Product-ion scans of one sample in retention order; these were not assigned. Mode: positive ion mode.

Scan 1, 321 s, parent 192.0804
192.0803 999
169.0644 349
127.1114 21

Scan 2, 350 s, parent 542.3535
215.1273 999
259.1534 243
303.1790 186
347.2047 98
133.0865 76
89.0598 73

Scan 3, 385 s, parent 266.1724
266.1742 999
195.0915 550
119.0600 512
261.1026 61
248.1362 50
138.0732 33
138.8493 29
66.0311 29
63.9887 28
177.9564 28
165.8727 27

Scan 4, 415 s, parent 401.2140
401.2108 999
125.0960 96
355.1490 95
175.0958 70
383.2209 64
335.8251 63
83.0854 61
152.0925 60
151.1105 58
215.9807 58
174.9257 57
72.8900 56
58.9990 51

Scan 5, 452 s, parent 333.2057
173.1322 999
287.1998 927
315.1950 413
241.1958 332
297.1656 331
269.1899 295
259.2069 293
189.1636 257
107.0853 207
243.2093 170
217.1575 160
217.1223 155
273.1853 141
179.0697 136
185.1320 135
315.1602 134
310.0599 132
177.0529 131
147.1168 128
219.1381 124
199.1477 124
203.1071 118
275.1632 118
121.1010 114
273.1464 111
287.1666 102
313.0571 86
121.0516 86
161.1325 83
305.1110 81
161.0957 80
72.9551 74
149.1250 73
205.0022 73
109.9120 73
159.1171 72

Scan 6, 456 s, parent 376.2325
113.0593 999
213.1086 124
139.0724 55
97.0256 51
198.0229 43

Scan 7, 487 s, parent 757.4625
757.4612 999
697.4388 739
739.4470 282
679.4305 259
81.0813 68
547.3147 65
89.9325 64
260.8525 62
68.0636 60
101.9462 58
146.9387 57
75.0300 52

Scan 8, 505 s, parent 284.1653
172.0399 999
155.0550 236
284.1671 187
184.0895 40

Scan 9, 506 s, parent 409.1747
409.1751 999
237.1075 16
181.0830 12
251.1252 12
293.1353 11
293.1699 10
123.0408 9
277.1396 9
265.1388 8
209.0779 8
237.1457 8
195.0984 7
279.1172 7
321.1655 6
193.0818 6
406.4762 6
255.1203 5
309.8999 5
223.0936 5
137.0575 5
123.0797 5
362.7234 5

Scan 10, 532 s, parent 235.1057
235.1058 999
151.0388 441
111.0534 170

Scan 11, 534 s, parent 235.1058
235.1059 999
151.0389 464
111.0534 167

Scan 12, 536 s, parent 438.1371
415.1213 999
433.1323 855
410.1160 298
434.1316 266
416.1227 187
438.1371 186
397.1090 100
336.1623 83
392.1047 64
335.1694 56
411.1176 50

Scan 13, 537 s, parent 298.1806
172.0398 999
155.0551 282
62.0431 159
280.2362 102
87.9690 98
69.0224 95
192.9013 85
74.0505 84
55.8950 76

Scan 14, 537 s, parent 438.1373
415.1215 999
433.1326 698
410.1163 348
434.1316 220
416.1227 194
438.1376 178
397.1094 87
392.1050 80
336.1622 59
411.1185 57
335.1701 48

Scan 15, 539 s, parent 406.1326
214.9289 999
134.9722 917
232.9395 348
240.0914 237
116.9616 196
238.0759 173
237.9449 150
157.9882 133
152.9828 104
378.1115 102
262.1331 59
111.9560 58
212.0963 45
133.9745 42
360.0999 41

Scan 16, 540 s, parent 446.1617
236.1486 999
428.3360 405
250.7388 53
379.9784 52
174.9761 51
172.9759 51
250.1748 51
243.1049 50
78.9764 49
284.3258 48
246.2170 47
242.7918 43
88.0320 43

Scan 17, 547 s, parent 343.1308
343.1309 999
325.2157 17
95.0854 12
240.2324 11
325.1777 9
125.0952 9
341.0517 9
325.2540 9
159.0797 9
152.8484 8
109.1015 8
231.1375 7
187.1107 6
81.0699 6
283.1678 6
259.8810 5
172.0957 5

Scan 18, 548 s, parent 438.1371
410.1157 999
415.1210 245
433.1321 236
392.1046 152
275.1199 88
205.0405 77
219.0575 69
354.0696 59
299.0135 59
438.1392 51
344.0475 48
298.0073 45

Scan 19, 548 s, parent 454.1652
431.1494 999
344.1228 748
408.1334 604
313.2726 548
314.1074 321
426.1423 279
343.1197 203
298.1123 147
454.1607 126
328.0859 125
324.0908 125
337.1245 123
367.1392 122
390.1234 116
449.1523 115
326.1100 113
342.1045 101
339.1444 87
257.0719 82
384.1794 79
147.0438 76
97.8791 58
379.9912 57
238.9227 57
170.0764 55
413.1383 55
78.9004 53
109.1006 52
288.0643 52
60.8901 50
163.0713 50
296.0970 49
283.1936 48
211.1868 48
261.2664 46
210.1858 45

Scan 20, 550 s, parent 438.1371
410.1154 999
433.1317 282
415.1201 281
392.1058 109
275.1208 106
438.1431 101
205.0422 75
354.0678 71
298.0093 65
219.0588 62
228.1598 60
372.0781 57
397.1108 54
299.0133 50

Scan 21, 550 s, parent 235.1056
235.1058 999
151.0387 481
111.0532 166

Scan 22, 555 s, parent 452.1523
447.1477 999
429.1364 873
424.1313 792
452.1539 240
406.1205 114
411.1257 95
289.1367 78
247.0889 50
368.0867 49
233.0718 47

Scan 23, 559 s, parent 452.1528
424.1318 999
447.1480 777
429.1369 712
452.1536 191
406.1208 139
289.1354 123
368.0851 114
341.0609 91
411.1245 76
327.0452 53
355.0763 53
247.0897 45
233.0720 43

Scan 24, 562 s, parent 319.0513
319.0510 999
301.2134 16
220.1242 13
304.0267 9
242.1612 8
109.1006 7
277.0038 7
273.1824 6
223.1102 5
95.0851 5
301.1778 5
317.1856 5
259.2028 5

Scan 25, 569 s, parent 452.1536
424.1322 999
429.1373 331
447.1485 302
425.1337 237
406.1210 167
448.1475 136
289.1365 97
430.1390 85
452.1535 78
219.0569 77
233.0745 77
368.0858 66
313.0265 65
234.0699 63
358.0636 40

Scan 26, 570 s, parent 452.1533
424.1317 999
447.1480 288
429.1370 251
406.1205 145
289.1360 102
219.0569 80
233.0738 71
368.0852 61
452.1567 61
313.0298 55
312.0233 48
358.0633 45

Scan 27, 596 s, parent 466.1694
438.1474 999
461.1639 967
443.1526 898
466.1691 259
420.1362 143
303.1516 124
261.1060 114
425.1401 107
247.0886 77
382.1004 73
341.0609 64
462.1632 47

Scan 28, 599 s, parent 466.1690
438.1472 999
461.1636 739
443.1524 673
466.1688 183
420.1366 128
303.1515 113
247.0882 94
261.1061 89
382.1008 78
425.1400 77
341.0609 67

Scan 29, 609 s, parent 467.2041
355.0789 999
467.2038 990
311.0892 500
198.9644 356
242.9541 287

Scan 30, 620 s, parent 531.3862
531.3858 999
411.3079 5

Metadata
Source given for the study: environmental samples
Mass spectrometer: LTQ Orbitrap Elite
Run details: material: sea spray aerosol on filter
Project: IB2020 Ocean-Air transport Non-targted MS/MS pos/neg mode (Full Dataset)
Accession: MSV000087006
